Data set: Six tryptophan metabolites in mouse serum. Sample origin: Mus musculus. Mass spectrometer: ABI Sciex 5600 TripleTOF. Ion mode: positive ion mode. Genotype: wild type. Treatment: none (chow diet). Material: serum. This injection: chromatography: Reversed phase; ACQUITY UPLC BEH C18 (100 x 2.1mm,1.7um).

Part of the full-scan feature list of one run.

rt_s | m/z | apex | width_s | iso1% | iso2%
308 | 155.107 | 2.8e2 | 8 | - | -
311 | 709.935 | 1.7e3 | 8 | - | -
311 | 175.034 | 1.5e2 | 16 | - | -
313 | 139.075 | 3.7e2 | 10 | - | -
316 | 114.091 | 5.8e2 | 10 | - | -
316 | 127.075 | 2.8e2 | 10 | - | -
316 | 129.054 | 2.6e2 | 10 | - | -
316 | 441.248 | 1.5e2 | 16 | - | -
316 | 279.094 | 1.4e2 | 23 | - | -
319 | 457.265 | 5.1e2 | 8 | - | -
319 | 302.151 | 2.2e2 | 21 | - | -
319 | 310.113 | 1.9e2 | 13 | - | -
319 | 332.094 | 1.9e2 | 21 | - | -
319 | 210.924 | 1.7e2 | 28 | - | -
319 | 128.950 | 1.7e2 | 41 | - | -
319 | 194.118 | 1.6e2 | 10 | - | -
319 | 145.929 | 1.3e2 | 21 | - | -
319 | 341.095 | 8.6e1 | 16 | - | -
319 | 188.072 | 7.4e1 | 13 | - | -
319 | 53.844 | 7.0e1 | 39 | - | -
321 | 183.102 | 1.2e3 | 8 | - | -
321 | 130.966 | 6.6e2 | 104 | - | -
321 | 137.096 | 4.9e2 | 10 | - | -
321 | 119.085 | 3.3e2 | 13 | - | -
321 | 201.112 | 3.1e2 | 21 | - | -
321 | 638.353 | 2.2e2 | 18 | - | -
321 | 656.362 | 1.8e2 | 26 | - | -
321 | 126.963 | 9.1e1 | 13 | - | -
324 | 388.221 | 8.1e2 | 5 | - | -
324 | 333.152 | 4.1e2 | 18 | - | -
324 | 348.071 | 1.0e2 | 23 | - | -
326 | 283.116 | 1.4e3 | 23 | - | -
326 | 194.081 | 8.4e2 | 13 | - | -
326 | 507.118 | 4.3e2 | 21 | - | -
326 | 265.105 | 2.5e2 | 26 | - | -
326 | 723.404 | 2.1e2 | 26 | - | -
326 | 446.120 | 1.2e2 | 16 | - | -
329 | 215.125 | 2.7e2 | 28 | - | -
329 | 161.095 | 9.2e1 | 41 | - | -
329 | 149.023 | 8.2e1 | 47 | - | -
332 | 95.085 | 1.4e3 | 10 | - | -
332 | 204.123 | 9.7e2 | 8 | - | -
332 | 307.082 | 1.5e2 | 44 | - | -
332 | 60.044 | 1.0e2 | 47 | - | -
334 | 497.136 | 1.7e3 | 8 | - | -
334 | 182.078 | 1.0e3 | 8 | - | -
334 | 243.123 | 5.4e2 | 13 | 24 | -
334 | 114.090 | 4.2e2 | 18 | - | -
334 | 263.092 | 2.5e2 | 10 | - | -
334 | 765.412 | 2.4e2 | 28 | - | -
334 | 149.060 | 2.2e2 | 16 | - | -
334 | 371.103 | 2.0e2 | 23 | - | -
334 | 627.362 | 1.9e2 | 21 | - | -
334 | 326.005 | 1.5e2 | 10 | - | -
334 | 205.090 | 1.3e2 | 21 | - | -
334 | 439.103 | 1.3e2 | 23 | - | -
334 | 114.970 | 1.3e2 | 26 | - | -
337 | 145.049 | 4.6e2 | 16 | - | -
337 | 162.076 | 3.2e2 | 267 | - | -
337 | 358.197 | 2.6e2 | 13 | - | -
337 | 413.267 | 2.3e2 | 21 | - | -
337 | 355.109 | 1.9e2 | 21 | - | -
337 | 56.011 | 1.9e2 | 192 | - | -
337 | 235.092 | 1.7e2 | 28 | - | -
337 | 177.948 | 1.4e2 | 28 | - | -
337 | 82.996 | 1.3e2 | 101 | - | -
337 | 81.937 | 1.2e2 | 28 | - | -
337 | 159.964 | 1.1e2 | 36 | - | -
337 | 55.934 | 9.7e1 | 44 | - | -
339 | 186.957 | 1.6e2 | 21 | - | -
339 | 137.059 | 1.2e2 | 31 | - | -
342 | 303.144 | 3.8e2 | 18 | - | -
342 | 626.351 | 2.8e2 | 23 | - | -
342 | 279.094 | 1.4e2 | 13 | - | -
342 | 299.148 | 1.2e2 | 28 | - | -
345 | 213.109 | 3.9e2 | 8 | - | -
345 | 71.929 | 9.3e1 | 44 | - | -
350 | 750.418 | 3.1e2 | 13 | - | -
350 | 619.418 | 1.2e2 | 13 | - | -
352 | 221.079 | 2.5e2 | 18 | - | -
352 | 598.358 | 1.1e2 | 23 | - | -
358 | 225.110 | 1.6e3 | 10 | - | -
358 | 858.312 | 1.2e3 | 8 | - | -
358 | 437.235 | 4.4e2 | 23 | - | -
358 | 876.482 | 4.2e2 | 23 | - | -
358 | 578.201 | 3.6e2 | 16 | - | -
358 | 55.007 | 1.1e2 | 21 | - | -
360 | 195.099 | 1.2e3 | 13 | - | -
360 | 231.122 | 4.4e2 | 13 | - | -
360 | 155.106 | 3.4e2 | 21 | - | -
360 | 348.070 | 2.6e2 | 31 | - | -
360 | 89.939 | 1.9e2 | 124 | - | -
360 | 143.958 | 1.2e2 | 31 | - | -
365 | 181.083 | 8.2e2 | 8 | - | -
365 | 823.258 | 4.2e2 | 26 | - | -
365 | 259.151 | 3.6e2 | 16 | - | -
368 | 239.088 | 1.0e3 | 10 | - | -
368 | 499.288 | 1.0e3 | 16 | - | -
368 | 151.075 | 9.0e2 | 13 | - | -
368 | 140.067 | 6.2e2 | 13 | - | -
368 | 267.119 | 5.7e2 | 10 | - | -
368 | 841.876 | 5.7e2 | 8 | - | -
368 | 199.095 | 3.3e2 | 23 | - | -
368 | 834.250 | 1.7e2 | 21 | - | -
368 | 428.256 | 1.4e2 | 16 | - | -
370 | 283.115 | 1.6e3 | 10 | - | -
370 | 707.408 | 1.3e3 | 13 | - | -
370 | 782.283 | 1.1e3 | 18 | 80 | -
370 | 833.753 | 4.3e2 | 23 | 79 | -
370 | 824.256 | 3.8e2 | 23 | - | -
370 | 830.244 | 3.5e2 | 16 | 74 | -
370 | 849.216 | 2.6e2 | 13 | 78 | -
370 | 945.541 | 2.1e2 | 10 | - | -
373 | 373.147 | 1.9e3 | 16 | - | -
373 | 253.105 | 1.7e3 | 13 | - | -
373 | 311.205 | 5.2e2 | 13 | - | -
373 | 333.156 | 4.9e2 | 16 | - | -
373 | 837.723 | 4.6e2 | 21 | 102 | -
373 | 356.266 | 4.2e2 | 13 | - | -
373 | 860.485 | 3.9e2 | 21 | - | -
373 | 737.418 | 3.8e2 | 21 | 70 | -
373 | 718.318 | 3.7e2 | 18 | - | -
373 | 343.217 | 3.1e2 | 18 | - | -
373 | 297.132 | 3.0e2 | 36 | - | -
373 | 776.430 | 2.3e2 | 16 | - | -
373 | 279.120 | 2.2e2 | 13 | - | -
373 | 823.759 | 2.1e2 | 16 | - | -
373 | 131.930 | 1.2e2 | 39 | - | -
373 | 97.968 | 1.1e2 | 41 | - | -
373 | 161.095 | 1.0e2 | 21 | - | -
376 | 407.225 | 1.8e3 | 10 | - | -
376 | 811.270 | 1.1e3 | 23 | 95 | -
376 | 822.259 | 9.5e2 | 26 | 73 | -
376 | 96.960 | 2.6e2 | 145 | - | -
376 | 117.934 | 1.8e2 | 75 | - | -
378 | 833.254 | 7.2e2 | 23 | 47 | -
378 | 185.115 | 3.5e2 | 18 | - | -
378 | 849.486 | 2.5e2 | 18 | - | -
378 | 347.168 | 2.4e2 | 13 | - | -
381 | 205.097 | 1.3e3 | 16 | - | -
381 | 181.084 | 3.5e2 | 18 | - | -
381 | 971.551 | 2.3e2 | 31 | - | -
381 | 194.117 | 2.0e2 | 41 | - | -
381 | 236.942 | 1.9e2 | 21 | - | -
381 | 211.094 | 1.7e2 | 31 | - | -
381 | 804.464 | 1.5e2 | 28 | - | -
381 | 355.108 | 1.4e2 | 23 | - | -
383 | 188.070 | 1.1e3 | 13 | 13 | -
383 | 125.059 | 1.1e3 | 16 | - | -
383 | 264.180 | 5.8e2 | 16 | - | -
383 | 848.486 | 2.7e2 | 31 | - | -
383 | 370.003 | 1.7e2 | 16 | - | -
386 | 230.078 | 1.8e3 | 8 | - | -
386 | 208.096 | 1.8e3 | 10 | - | -
386 | 610.356 | 1.5e3 | 18 | - | -
386 | 125.095 | 7.9e2 | 8 | - | -
386 | 818.476 | 7.7e2 | 16 | - | -
386 | 225.110 | 5.0e2 | 10 | - | -
386 | 588.375 | 2.8e2 | 21 | - | -
386 | 566.328 | 2.5e2 | 23 | - | -
386 | 332.094 | 2.1e2 | 23 | - | -
386 | 633.432 | 1.7e2 | 21 | - | -
389 | 398.750 | 2.7e2 | 18 | 61 | -
389 | 831.492 | 2.5e2 | 23 | - | -
389 | 207.100 | 1.9e2 | 31 | - | -
389 | 812.266 | 1.3e2 | 18 | - | -
389 | 82.996 | 1.2e2 | 80 | - | -
389 | 177.090 | 7.5e1 | 26 | - | -
391 | 130.064 | 5.2e2 | 18 | - | -
391 | 835.368 | 3.4e2 | 10 | - | -
391 | 538.821 | 2.9e2 | 23 | - | -
391 | 959.557 | 2.8e2 | 26 | - | -
391 | 350.226 | 2.4e2 | 23 | - | -
391 | 602.340 | 2.0e2 | 13 | 110 | -
391 | 552.806 | 1.9e2 | 13 | - | -
391 | 887.030 | 1.7e2 | 21 | - | -
391 | 887.508 | 1.7e2 | 16 | - | -
391 | 257.138 | 1.5e2 | 39 | - | -
394 | 139.075 | 7.8e2 | 13 | - | -
394 | 705.393 | 1.4e2 | 16 | - | -
394 | 221.116 | 9.8e1 | 13 | - | -
396 | 721.422 | 1.2e3 | 26 | 43 | 10
396 | 277.103 | 4.5e2 | 16 | - | -
396 | 886.524 | 3.7e2 | 18 | - | -
396 | 572.296 | 2.3e2 | 18 | - | -
396 | 616.337 | 2.2e2 | 16 | 88 | -
396 | 221.078 | 1.9e2 | 23 | - | -
396 | 823.259 | 1.9e2 | 10 | - | -
396 | 72.937 | 1.1e2 | 65 | - | -
396 | 205.086 | 9.9e1 | 18 | - | -
396 | 98.960 | 7.6e1 | 34 | - | -
399 | 303.177 | 1.1e3 | 16 | 15 | -
399 | 929.544 | 6.6e2 | 21 | 63 | -
399 | 355.232 | 4.9e2 | 13 | - | -
399 | 283.115 | 4.9e2 | 10 | - | -
399 | 459.097 | 4.8e2 | 16 | - | -
399 | 372.257 | 4.5e2 | 13 | - | -
399 | 594.357 | 3.4e2 | 23 | 63 | -
399 | 627.329 | 3.0e2 | 13 | 59 | -
399 | 400.290 | 3.0e2 | 13 | - | -
